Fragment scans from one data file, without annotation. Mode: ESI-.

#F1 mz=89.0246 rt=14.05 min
strong (>30%): 59.9682

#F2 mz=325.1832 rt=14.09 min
strong (>30%): 183.0117 325.1834
medium (5-30%): 44.9477 59.0142 184.0159 185.0154 197.0279 216.0089 255.2337 267.2369 279.2320 280.2367 281.2485 323.1854

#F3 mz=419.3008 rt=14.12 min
strong (>30%): 59.0133
medium (5-30%): 387.2737 419.2956
weak (<5%): 60.0160 108.9993 155.9704 161.0088 289.0478 389.2666

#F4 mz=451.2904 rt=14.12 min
strong (>30%): 44.9981
medium (5-30%): 59.0135 61.9870 387.2728 389.2518 405.2875 406.2751
weak (<5%): 94.9799 406.2927

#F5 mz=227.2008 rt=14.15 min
strong (>30%): 59.0129 227.2016

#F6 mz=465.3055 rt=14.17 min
strong (>30%): 59.0136
medium (5-30%): 405.2851
weak (<5%): 61.9882 94.9798 387.2736 389.2538 406.2878

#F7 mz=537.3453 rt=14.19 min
strong (>30%): 59.0133 150.9883 168.9984 389.2530
medium (5-30%): 61.9883 149.0095 151.9870 152.9660 255.2343 281.2464 283.2647 387.2741 390.2576 463.2753 477.3261 478.3274
weak (<5%): 60.0167 115.9207 130.9428 132.0589 133.9911 153.9653 167.0188 169.9972 391.2440 391.2585 406.2880 461.2915 479.3119

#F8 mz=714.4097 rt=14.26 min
strong (>30%): 59.0127 61.9882 204.1407 283.2630 307.2660 311.1671 524.2807
medium (5-30%): 204.0705 232.1328 233.1410 293.1777 390.2588

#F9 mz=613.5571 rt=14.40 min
strong (>30%): 283.2642
medium (5-30%): 226.9865 284.2671
weak (<5%): 465.2501

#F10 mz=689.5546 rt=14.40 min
strong (>30%): 283.2641
medium (5-30%): 284.2671

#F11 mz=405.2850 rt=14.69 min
strong (>30%): 59.0141 76.9696 94.9791 150.9910 152.9676 283.2636 387.2739 388.2757 389.2514 389.2667 405.2825
medium (5-30%): 44.9975 149.0067 170.9767

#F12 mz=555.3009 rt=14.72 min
strong (>30%): 59.0135 165.0075 168.9618 227.2030 463.2700
medium (5-30%): 61.9890 208.9713 255.2329 297.2795 464.2633 493.3287

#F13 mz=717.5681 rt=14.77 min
strong (>30%): 389.2527 390.2552

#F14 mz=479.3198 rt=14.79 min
strong (>30%): 59.0135
medium (5-30%): 419.3003
weak (<5%): 60.0173 61.9876 387.2747 389.2553

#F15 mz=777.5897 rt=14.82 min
strong (>30%): 389.2539
medium (5-30%): 59.0134 390.2556 391.2548
weak (<5%): 717.5656

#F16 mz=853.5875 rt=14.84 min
strong (>30%): 465.2514 466.2522
medium (5-30%): 467.2468
weak (<5%): 61.9883 463.2704 468.2498 479.2657 793.5668

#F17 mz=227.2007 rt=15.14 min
strong (>30%): 59.0122 227.2036

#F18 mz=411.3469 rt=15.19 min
strong (>30%): 44.9991 59.0146 69.0349 75.0090 81.0328 83.0492
medium (5-30%): 84.0540 127.0414

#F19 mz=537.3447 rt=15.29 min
strong (>30%): 59.0134 150.9889 389.2529
medium (5-30%): 149.0072 168.9991 255.2359 283.2641 387.2710 388.2740 390.2588 477.3203
weak (<5%): 60.0168 61.0173 61.9886 115.9230 151.9909 152.9664 152.9842 167.0213 169.9993 227.1990 253.2165 391.2586 463.2721 478.3282 479.3170

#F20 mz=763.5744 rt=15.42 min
strong (>30%): 389.2543
medium (5-30%): 44.9987 59.0134 283.2632 390.2549 391.2512 407.2663
weak (<5%): 127.0023 253.2146 255.2306 346.9165 701.5255 718.5698

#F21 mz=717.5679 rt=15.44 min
strong (>30%): 59.0142 389.2494 390.2570

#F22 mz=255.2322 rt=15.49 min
strong (>30%): 255.2327
weak (<5%): 237.2245 253.2161
